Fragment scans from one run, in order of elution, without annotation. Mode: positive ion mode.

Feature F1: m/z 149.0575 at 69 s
'102.050': 11
'105.046': 12
'118.982': 10
'125.095': 7
'128.022': 8
'130.011': 18
'130.046': 10
'132.004': 12
'139.985': 7
'149.061': 100

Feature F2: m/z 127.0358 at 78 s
'84.959': 11
'85.958': 6
'102.969': 14
'109.027': 5
'109.103': 4
'116.968': 7
'123.986': 7
'127.039': 100

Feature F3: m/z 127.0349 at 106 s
'81.032': 19
'84.044': 10
'84.960': 100
'102.971': 20

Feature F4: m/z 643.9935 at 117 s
'97.029': 28
'186.070': 47
'290.008': 33
'295.200': 29
'317.035': 31
'329.020': 53
'344.891': 33
'374.948': 38
'441.117': 33
'457.874': 32
'466.906': 41
'468.024': 28
'469.071': 32
'488.778': 31
'490.957': 33
'491.465': 31
'503.513': 60
'504.412': 32
'506.957': 35
'558.835': 42
'565.631': 45
'568.705': 62
'582.018': 33
'590.937': 47
'602.017': 28
'622.031': 31
'641.013': 100
'641.495': 53

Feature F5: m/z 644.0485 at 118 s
'125.892': 29
'126.051': 26
'147.107': 27
'168.064': 27
'218.122': 33
'257.031': 41
'262.038': 29
'283.101': 40
'318.864': 32
'328.944': 29
'330.988': 26
'332.915': 25
'359.089': 32
'364.997': 40
'382.173': 30
'383.900': 25
'435.945': 33
'471.065': 41
'483.962': 27
'484.912': 26
'492.888': 40
'497.994': 30
'503.291': 37
'531.096': 29
'550.840': 27
'565.200': 29
'602.020': 75
'622.021': 100

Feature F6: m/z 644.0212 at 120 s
'97.029': 66
'155.055': 84
'250.868': 100
'256.118': 69
'281.029': 94
'308.980': 75
'329.141': 81
'330.957': 59
'385.912': 78
'387.041': 91
'399.437': 87
'399.863': 66
'431.098': 87
'434.825': 59
'440.019': 78
'447.310': 78
'460.945': 100
'474.929': 81
'482.462': 69
'497.504': 62
'504.052': 78
'504.888': 69
'553.154': 94
'553.753': 75
'554.998': 81
'558.983': 72
'568.988': 66
'618.983': 78

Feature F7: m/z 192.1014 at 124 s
'102.968': 7
'120.080': 7
'135.045': 23
'136.947': 7
'170.993': 11
'192.104': 100

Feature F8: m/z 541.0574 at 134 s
'92.053': 5
'156.011': 63
'157.008': 6
'158.006': 5
'182.083': 5
'270.987': 4
'271.033': 100
'271.115': 5
'272.036': 6
'273.046': 6
'273.110': 5
'290.013': 5
'293.015': 5
'377.141': 11
'403.304': 5
'441.514': 5
'456.818': 4
'479.130': 9
'538.263': 6

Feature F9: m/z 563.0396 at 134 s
'156.013': 7
'293.012': 100
'294.018': 11
'295.014': 10
'295.114': 4
'311.023': 10
'345.003': 5
'366.988': 4

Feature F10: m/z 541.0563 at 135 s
'156.011': 34
'243.086': 5
'271.033': 100
'272.039': 5
'273.029': 11
'465.878': 4
'483.280': 4

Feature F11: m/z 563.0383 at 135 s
'107.028': 5
'204.094': 4
'261.072': 5
'271.029': 5
'293.013': 100
'293.189': 6
'294.018': 17
'295.024': 5
'311.034': 7
'344.994': 13
'400.906': 5
'429.869': 5
'448.545': 5
'456.955': 4
'489.864': 4
'493.424': 4
'531.432': 4
'560.270': 4
'560.536': 4
'561.168': 4

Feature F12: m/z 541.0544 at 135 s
'140.016': 5
'156.010': 38
'171.995': 5
'182.075': 8
'186.987': 5
'202.019': 6
'204.087': 5
'217.119': 6
'248.087': 5
'261.047': 6
'264.884': 5
'271.030': 100
'272.036': 11
'282.015': 5
'314.989': 5
'345.004': 7
'351.209': 5
'377.092': 5
'377.131': 5
'378.145': 9
'388.838': 7
'405.032': 6
'414.935': 8
'447.149': 7
'460.084': 6
'482.443': 7
'485.393': 6
'495.061': 11

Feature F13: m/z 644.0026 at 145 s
'138.061': 6
'195.027': 6
'244.006': 7
'314.965': 5
'316.148': 6
'332.964': 7
'350.912': 6
'365.685': 8
'386.973': 6
'407.077': 8
'427.852': 6
'499.148': 6
'500.108': 7
'510.761': 8
'511.581': 6
'537.039': 5
'538.306': 6
'576.228': 8
'576.650': 5
'584.361': 6
'587.147': 6
'587.931': 7
'592.233': 8
'597.889': 9
'602.030': 11
'605.208': 6
'640.998': 16
'644.009': 100

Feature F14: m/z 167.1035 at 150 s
'84.959': 100
'86.966': 8
'102.971': 21
'120.978': 6
'125.985': 15
'134.937': 6
'143.995': 35
'147.982': 6
'149.023': 8
'154.967': 8
'162.010': 17
'167.101': 37

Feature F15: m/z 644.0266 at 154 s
'99.007': 56
'213.125': 84
'243.888': 100
'250.934': 70
'300.082': 74
'358.987': 70
'382.968': 79
'418.790': 63
'452.136': 77
'458.102': 56
'459.500': 58
'462.320': 63
'479.978': 91
'482.584': 72
'488.741': 54
'504.849': 72
'509.153': 51
'514.842': 74
'532.516': 67
'551.135': 51
'557.105': 60
'559.939': 54
'561.212': 60
'581.064': 51
'602.030': 65
'612.721': 72
'640.984': 56
'642.280': 58

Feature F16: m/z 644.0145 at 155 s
'103.051': 7
'138.057': 7
'215.021': 9
'249.181': 7
'270.914': 8
'273.025': 8
'294.186': 8
'314.804': 11
'316.883': 12
'323.170': 8
'327.082': 8
'346.947': 7
'358.862': 7
'367.192': 12
'371.151': 7
'401.064': 7
'446.130': 7
'459.992': 10
'465.974': 9
'480.401': 11
'515.958': 10
'516.919': 7
'527.221': 7
'528.498': 7
'548.827': 8
'561.989': 7
'602.026': 17
'644.008': 100

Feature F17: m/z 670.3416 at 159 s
'126.054': 37
'138.051': 21
'144.068': 13
'162.056': 8
'168.068': 9
'171.098': 8
'186.076': 29
'197.075': 9
'204.086': 100
'245.922': 10
'290.947': 10
'347.265': 8
'367.141': 9
'369.428': 9
'407.171': 9
'463.269': 10
'489.074': 9
'511.534': 12
'545.306': 8
'553.310': 10
'562.673': 10
'567.252': 9
'579.622': 8
'580.170': 12
'589.294': 9
'595.675': 8
'622.032': 16
'668.610': 9

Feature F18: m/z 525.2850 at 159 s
'130.085': 9
'136.076': 10
'216.979': 6
'233.022': 7
'245.111': 8
'250.998': 7
'277.019': 9
'289.940': 7
'303.187': 12
'314.698': 8
'322.187': 7
'323.978': 7
'325.986': 8
'342.817': 7
'352.927': 7
'359.005': 7
'370.900': 8
'378.220': 7
'409.152': 10
'412.018': 8
'412.956': 9
'470.906': 8
'482.935': 7
'495.269': 9
'505.271': 8
'522.745': 9
'523.213': 16
'525.286': 100

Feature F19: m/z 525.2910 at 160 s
'86.095': 9
'133.065': 8
'175.091': 14
'200.075': 7
'234.021': 8
'247.052': 10
'262.930': 7
'265.037': 7
'287.155': 7
'296.106': 7
'298.938': 8
'319.173': 8
'325.104': 7
'327.925': 7
'339.230': 7
'347.008': 8
'363.023': 10
'399.016': 6
'410.242': 8
'412.206': 10
'425.285': 6
'438.887': 9
'439.961': 9
'452.228': 8
'491.285': 8
'523.166': 9
'523.328': 8
'525.288': 100

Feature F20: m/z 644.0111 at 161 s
'97.025': 5
'160.995': 7
'170.137': 5
'189.058': 5
'227.939': 5
'300.149': 7
'314.954': 8
'339.001': 6
'372.848': 5
'373.038': 6
'395.974': 6
'400.094': 5
'407.067': 6
'410.150': 6
'412.065': 5
'425.859': 7
'468.871': 7
'475.049': 7
'506.577': 5
'528.875': 7
'554.689': 5
'567.140': 10
'602.048': 7
'602.955': 12
'626.129': 11
'641.376': 5
'641.992': 6
'644.011': 100

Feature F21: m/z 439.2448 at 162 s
'84.082': 10
'115.031': 8
'119.051': 15
'142.995': 7
'144.064': 10
'147.045': 100
'148.046': 19
'168.957': 8
'173.124': 8
'184.146': 8
'204.103': 46
'204.858': 7
'205.106': 8
'247.141': 8
'273.036': 7
'274.129': 9
'275.172': 14
'292.169': 10
'292.205': 52
'305.110': 9
'308.908': 8
'321.987': 10
'363.058': 8
'377.096': 7
'388.178': 8
'416.181': 10
'421.207': 10
'439.239': 29

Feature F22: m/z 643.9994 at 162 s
'124.039': 57
'173.094': 73
'183.156': 59
'209.958': 84
'232.939': 86
'274.855': 62
'282.021': 73
'312.352': 92
'375.314': 84
'393.052': 76
'399.916': 76
'400.423': 100
'411.378': 78
'432.828': 59
'449.948': 68
'480.993': 92
'483.028': 59
'523.956': 84
'526.000': 86
'545.265': 68
'567.964': 59
'599.125': 62
'602.026': 65
'604.870': 84
'614.708': 65
'641.004': 59
'641.220': 86
'641.506': 59

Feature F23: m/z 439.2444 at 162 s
'81.062': 5
'119.047': 7
'146.954': 7
'147.043': 100
'148.052': 14
'151.096': 4
'171.055': 5
'204.102': 52
'205.104': 9
'221.130': 10
'249.719': 4
'263.074': 6
'265.941': 5
'271.101': 6
'274.184': 7
'275.180': 18
'292.149': 5
'292.200': 54
'293.205': 16
'305.189': 5
'331.067': 5
'340.919': 6
'341.232': 5
'375.155': 5
'421.195': 5
'421.257': 5
'437.244': 5
'439.243': 52

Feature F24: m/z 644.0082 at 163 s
'129.104': 6
'184.009': 5
'218.987': 5
'275.090': 6
'283.111': 5
'301.915': 4
'309.031': 4
'330.151': 5
'377.042': 8
'420.268': 5
'430.917': 6
'481.112': 6
'494.904': 6
'495.738': 5
'507.214': 5
'510.005': 5
'545.191': 4
'557.821': 5
'560.210': 5
'583.042': 7
'613.157': 5
'617.270': 7
'621.985': 8
'632.783': 6
'641.007': 15
'642.016': 6
'642.336': 5
'644.015': 100

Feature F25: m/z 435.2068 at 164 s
'112.113': 7
'126.053': 24
'138.053': 31
'144.068': 8
'145.031': 8
'147.045': 78
'179.075': 9
'186.009': 11
'186.079': 32
'203.133': 9
'204.063': 8
'204.101': 42
'205.095': 10
'215.136': 25
'221.124': 10
'231.115': 11
'275.177': 17
'284.342': 8
'292.202': 100
'293.201': 7
'330.174': 8
'331.181': 9
'333.092': 8
'346.185': 11
'348.917': 8
'389.018': 9
'399.091': 8
'406.128': 8

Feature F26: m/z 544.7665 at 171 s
'128.067': 9
'215.950': 8
'224.285': 10
'232.931': 8
'295.110': 8
'333.950': 11
'337.790': 9
'367.094': 10
'370.182': 11
'382.978': 9
'429.263': 9
'430.972': 8
'432.132': 10
'435.816': 10
'441.741': 8
'445.134': 9
'461.296': 10
'471.502': 11
'481.080': 8
'488.269': 10
'494.815': 16
'504.080': 9
'512.600': 8
'522.974': 8
'535.759': 100
'536.260': 33
'536.768': 30
'537.268': 11

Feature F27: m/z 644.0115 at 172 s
'201.042': 7
'224.937': 9
'272.920': 8
'293.165': 6
'312.195': 6
'330.212': 9
'371.041': 6
'373.294': 7
'378.066': 6
'415.177': 8
'452.795': 7
'480.479': 10
'489.912': 7
'499.370': 9
'509.421': 6
'552.397': 6
'553.105': 6
'557.166': 7
'563.020': 11
'567.607': 9
'570.818': 7
'574.094': 8
'582.021': 6
'591.340': 6
'601.248': 8
'602.025': 8
'641.005': 32
'644.013': 100

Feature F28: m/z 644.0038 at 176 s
'143.091': 7
'172.114': 5
'176.071': 5
'188.022': 6
'215.139': 7
'231.127': 5
'246.055': 6
'290.857': 7
'304.118': 6
'329.236': 5
'340.952': 8
'354.091': 8
'356.148': 9
'408.195': 6
'476.691': 6
'494.495': 6
'526.641': 6
'531.193': 6
'542.971': 7
'546.888': 6
'570.724': 6
'591.195': 6
'601.923': 7
'620.957': 6
'622.027': 8
'640.995': 7
'641.048': 6
'644.012': 100

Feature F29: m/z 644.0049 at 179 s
'200.075': 10
'225.096': 7
'229.121': 9
'236.949': 7
'240.071': 7
'299.141': 8
'300.920': 10
'304.963': 7
'320.117': 11
'327.127': 7
'341.992': 6
'360.136': 8
'401.010': 6
'447.245': 7
'456.141': 14
'473.009': 7
'475.430': 13
'524.445': 11
'527.067': 7
'535.754': 7
'563.499': 9
'565.521': 7
'570.959': 13
'582.869': 7
'595.741': 7
'636.221': 8
'641.002': 12
'644.010': 100

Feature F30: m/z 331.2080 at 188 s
'125.068': 4
'149.058': 6
'150.086': 4
'186.906': 4
'191.062': 3
'191.149': 4
'203.018': 5
'213.072': 3
'216.003': 3
'219.016': 3
'231.933': 4
'242.121': 6
'265.180': 4
'266.009': 4
'274.280': 6
'277.020': 5
'280.043': 3
'288.035': 5
'293.035': 4
'303.969': 4
'310.058': 5
'312.815': 3
'313.125': 5
'320.368': 6
'323.725': 4
'329.197': 18
'329.256': 3
'331.208': 100

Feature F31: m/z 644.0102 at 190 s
'125.991': 6
'147.066': 6
'193.125': 7
'215.140': 6
'274.134': 9
'285.972': 13
'317.132': 7
'352.938': 6
'362.048': 11
'367.379': 8
'383.270': 7
'448.230': 6
'475.085': 6
'488.434': 6
'511.343': 7
'532.847': 7
'552.475': 8
'557.019': 7
'562.021': 8
'565.243': 6
'572.498': 11
'582.015': 7
'608.018': 8
'622.035': 7
'629.540': 8
'640.915': 6
'641.000': 8
'644.007': 100

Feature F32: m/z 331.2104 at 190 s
'87.977': 2
'131.080': 2
'132.000': 2
'139.006': 1
'149.061': 13
'150.053': 2
'151.110': 2
'196.099': 1
'201.008': 2
'203.070': 2
'207.124': 2
'211.995': 2
'237.104': 2
'237.904': 2
'244.116': 2
'248.905': 2
'249.157': 2
'254.013': 2
'257.976': 2
'259.991': 2
'269.022': 1
'291.097': 1
'294.054': 3
'313.184': 1
'317.084': 2
'329.078': 2
'329.195': 9
'331.209': 100

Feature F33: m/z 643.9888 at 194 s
'85.028': 30
'89.062': 43
'215.092': 31
'310.921': 30
'349.050': 30
'405.362': 38
'417.088': 26
'425.198': 32
'432.768': 30
'432.890': 28
'442.805': 35
'468.831': 28
'479.091': 28
'490.985': 29
'498.166': 35
'511.048': 32
'527.619': 27
'539.676': 37
'541.359': 30
'544.929': 48
'560.926': 31
'569.395': 34
'576.594': 38
'577.099': 38
'612.586': 30
'640.184': 30
'641.019': 100
'642.000': 30

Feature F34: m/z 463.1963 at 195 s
'76.049': 10
'163.149': 7
'184.118': 9
'189.025': 11
'189.054': 100
'214.118': 9
'221.066': 7
'221.141': 8
'233.156': 8
'236.126': 9
'242.047': 8
'245.028': 7
'258.125': 16
'258.981': 9
'270.100': 11
'275.118': 8
'275.153': 60
'276.147': 12
'277.003': 8
'334.160': 7
'351.976': 12
'355.682': 8
'376.012': 9
'401.379': 9
'404.952': 8
'412.015': 8
'413.750': 8
'463.195': 46

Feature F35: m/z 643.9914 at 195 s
'112.919': 44
'175.104': 46
'187.116': 47
'254.133': 61
'259.967': 53
'299.148': 44
'320.105': 51
'323.944': 42
'343.204': 44
'357.176': 44
'363.206': 44
'373.027': 46
'389.011': 64
'401.120': 44
'429.342': 53
'486.862': 58
'513.667': 44
'529.699': 58
'533.900': 42
'580.454': 47
'580.633': 56
'597.112': 49
'622.003': 100
'623.047': 51
'624.323': 42
'635.145': 42
'640.994': 68
'641.893': 51

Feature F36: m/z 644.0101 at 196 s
'91.054': 7
'173.092': 7
'178.916': 6
'189.056': 6
'197.911': 7
'199.102': 7
'235.065': 6
'246.920': 6
'247.113': 6
'267.945': 5
'299.890': 6
'364.201': 7
'373.102': 8
'396.215': 6
'403.087': 9
'432.017': 7
'486.182': 7
'505.511': 11
'515.548': 7
'553.299': 8
'585.077': 7
'588.376': 6
'600.132': 7
'602.005': 6
'612.428': 8
'636.280': 6
'641.709': 7
'644.015': 100

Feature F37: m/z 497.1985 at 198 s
'110.062': 9
'115.054': 9
'138.054': 8
'145.074': 7
'148.051': 7
'189.057': 100
'190.061': 16
'202.081': 8
'211.160': 15
'273.131': 10
'275.149': 20
'284.963': 8
'290.080': 8
'291.146': 41
'292.133': 11
'292.953': 9
'327.177': 9
'334.153': 9
'408.254': 9
'412.463': 8
'423.154': 8
'448.185': 9
'455.685': 10
'461.189': 8
'462.182': 8
'463.195': 31
'463.253': 8
'487.031': 9

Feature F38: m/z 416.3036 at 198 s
'86.098': 10
'123.115': 8
'129.099': 8
'130.051': 9
'144.104': 13
'149.128': 11
'171.066': 10
'186.079': 9
'189.053': 19
'223.155': 11
'237.188': 12
'260.926': 12
'267.070': 10
'272.097': 15
'279.045': 8
'282.960': 14
'286.863': 11
'298.049': 10
'309.042': 9
'313.150': 12
'338.188': 11
'339.876': 9
'366.988': 9
'373.036': 10
'389.862': 12
'390.896': 9
'398.024': 10
'416.301': 100

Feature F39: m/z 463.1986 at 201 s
'115.052': 7
'133.064': 5
'143.050': 5
'161.059': 8
'171.043': 4
'189.054': 100
'190.055': 10
'258.123': 16
'275.150': 67
'276.154': 7
'277.166': 8
'463.196': 63

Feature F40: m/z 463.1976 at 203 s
'115.054': 11
'147.044': 6
'161.061': 14
'171.042': 6
'189.054': 100
'190.056': 9
'258.126': 20
'275.151': 89
'276.156': 11
'277.161': 9
'463.196': 56

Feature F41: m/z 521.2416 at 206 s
'84.041': 5
'108.082': 5
'124.016': 6
'147.025': 8
'147.044': 17
'161.060': 19
'178.050': 6
'189.055': 59
'190.061': 13
'191.093': 9
'213.107': 9
'256.144': 7
'275.148': 21
'291.150': 6
'298.152': 10
'315.179': 8
'333.197': 13
'382.122': 6
'429.020': 6
'463.200': 19
'468.693': 6
'470.272': 6
'503.258': 6
'505.163': 6
'517.970': 6
'518.272': 8
'519.221': 11
'521.238': 100

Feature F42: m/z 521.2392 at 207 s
'133.061': 6
'136.923': 5
'144.059': 4
'147.042': 4
'152.083': 5
'161.057': 7
'171.047': 8
'189.054': 100
'190.062': 14
'193.076': 5
'208.101': 7
'258.122': 11
'259.125': 10
'275.149': 18
'298.172': 8
'315.185': 12
'316.166': 5
'335.173': 16
'349.909': 5
'408.194': 4
'463.200': 23
'464.189': 5
'501.586': 5
'503.232': 5
'504.228': 6
'518.277': 7
'518.607': 5
'521.236': 68

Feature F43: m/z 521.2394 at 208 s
'99.978': 5
'108.081': 5
'115.053': 9
'126.915': 4
'143.043': 7
'147.044': 8
'161.061': 11
'171.048': 9
'172.044': 5
'189.054': 68
'190.056': 18
'191.061': 4
'258.119': 8
'275.149': 22
'276.152': 7
'286.934': 4
'298.158': 8
'299.161': 4
'311.957': 4
'315.182': 5
'333.195': 10
'334.196': 6
'347.083': 4
'463.198': 27
'464.217': 7
'466.062': 5
'469.310': 5
'521.239': 100

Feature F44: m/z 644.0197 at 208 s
'81.060': 8
'127.039': 7
'215.167': 7
'225.049': 7
'225.101': 7
'234.973': 6
'271.064': 6
'356.002': 9
'357.087': 8
'363.034': 13
'365.125': 7
'401.984': 6
'405.192': 6
'410.831': 7
'429.112': 7
'437.993': 10
'440.686': 9
'440.974': 6
'442.205': 7
'451.165': 8
'455.690': 7
'500.930': 6
'544.312': 7
'578.956': 6
'635.581': 11
'637.188': 7
'641.009': 12
'644.016': 100

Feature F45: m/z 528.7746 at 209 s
'119.080': 5
'149.075': 6
'149.133': 6
'173.131': 5
'185.001': 4
'205.013': 5
'205.119': 4
'231.957': 8
'270.894': 7
'272.172': 4
'282.014': 5
'286.205': 6
'301.218': 4
'302.016': 6
'323.899': 6
'326.073': 7
'347.002': 5
'347.070': 4
'368.386': 8
'431.162': 5
'438.261': 4
'457.197': 11
'464.692': 5
'467.543': 5
'497.132': 5
'521.405': 6
'525.637': 5
'528.772': 100

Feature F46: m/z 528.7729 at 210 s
'81.071': 5
'89.062': 13
'123.003': 5
'163.027': 4
'170.105': 4
'247.067': 4
'287.068': 4
'301.028': 5
'308.926': 4
'310.194': 4
'335.887': 4
'341.309': 6
'344.878': 4
'356.224': 4
'372.019': 4
'416.362': 4
'428.430': 4
'430.523': 4
'437.017': 4
'442.319': 4
'457.483': 4
'458.079': 5
'482.052': 5
'489.945': 7
'494.324': 6
'508.353': 5
'519.761': 8
'528.775': 100

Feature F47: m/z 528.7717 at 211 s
'89.053': 8
'144.087': 8
'151.091': 10
'198.095': 8
'200.152': 8
'208.106': 8
'221.981': 8
'227.020': 8
'228.890': 8
'241.117': 8
'242.975': 8
'263.007': 8
'292.098': 11
'293.086': 9
'295.079': 8
'303.190': 11
'327.101': 10
'340.176': 8
'353.990': 8
'361.064': 9
'377.973': 10
'389.146': 10
'409.173': 10
'458.182': 12
'462.053': 8
'500.449': 9
'525.566': 11
'528.770': 100

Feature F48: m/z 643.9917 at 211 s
'205.124': 56
'247.089': 71
'318.034': 49
'330.985': 49
'333.002': 51
'333.397': 76
'342.041': 49
'371.924': 58
'435.922': 53
'440.062': 62
'446.212': 67
'457.059': 58
'465.174': 67
'469.028': 69
'479.398': 53
'490.263': 51
'494.001': 67
'498.230': 53
'538.792': 51
'565.988': 80
'597.540': 84
'602.017': 100
'602.950': 71
'618.018': 58
'621.542': 56
'624.815': 51
'634.328': 62
'641.265': 60

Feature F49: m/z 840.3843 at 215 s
'84.081': 9
'129.104': 24
'136.081': 6
'140.065': 6
'150.034': 6
'154.062': 6
'159.061': 6
'182.058': 9
'298.141': 6
'319.096': 6
'341.132': 8
'411.202': 6
'472.992': 6
'479.182': 7
'493.275': 7
'498.991': 6
'543.595': 6
'556.795': 8
'569.563': 7
'576.272': 9
'601.162': 7
'620.963': 6
'738.417': 7
'744.895': 6
'766.025': 7
'835.712': 7
'835.813': 7
'840.387': 100

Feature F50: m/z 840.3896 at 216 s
'86.094': 11
'87.053': 3
'88.040': 6
'129.101': 5
'130.088': 3
'133.086': 4
'136.078': 5
'166.041': 4
'182.055': 4
'185.039': 3
'185.079': 3
'196.855': 3
'206.065': 3
'242.188': 3
'299.143': 4
'304.139': 4
'313.126': 3
'317.107': 6
'438.141': 4
'510.167': 4
'576.313': 3
'700.703': 3
'734.937': 5
'778.039': 3
'825.389': 4
'828.634': 3
'838.679': 4
'840.391': 100

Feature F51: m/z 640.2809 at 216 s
'87.056': 80
'89.054': 36
'115.083': 36
'138.062': 43
'140.040': 35
'167.043': 36
'168.985': 39
'189.049': 100
'242.091': 43
'259.135': 39
'301.165': 43
'308.037': 39
'309.104': 40
'330.070': 39
'379.314': 47
'415.323': 40
'436.130': 45
'449.717': 60
'497.973': 41
'502.413': 36
'508.277': 37
'523.885': 40
'550.184': 39
'602.015': 71
'621.384': 48
'626.689': 76
'635.791': 39
'640.288': 39

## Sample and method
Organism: Homo sapiens
Mass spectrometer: impact
Preparation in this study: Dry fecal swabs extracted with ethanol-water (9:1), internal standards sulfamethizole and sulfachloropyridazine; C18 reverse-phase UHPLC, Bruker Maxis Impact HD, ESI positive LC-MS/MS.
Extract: ethanol-water (9:1)
Material: feces
Time: day 6
Method: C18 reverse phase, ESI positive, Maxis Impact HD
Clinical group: healthy
Title: Malawi Legume Study
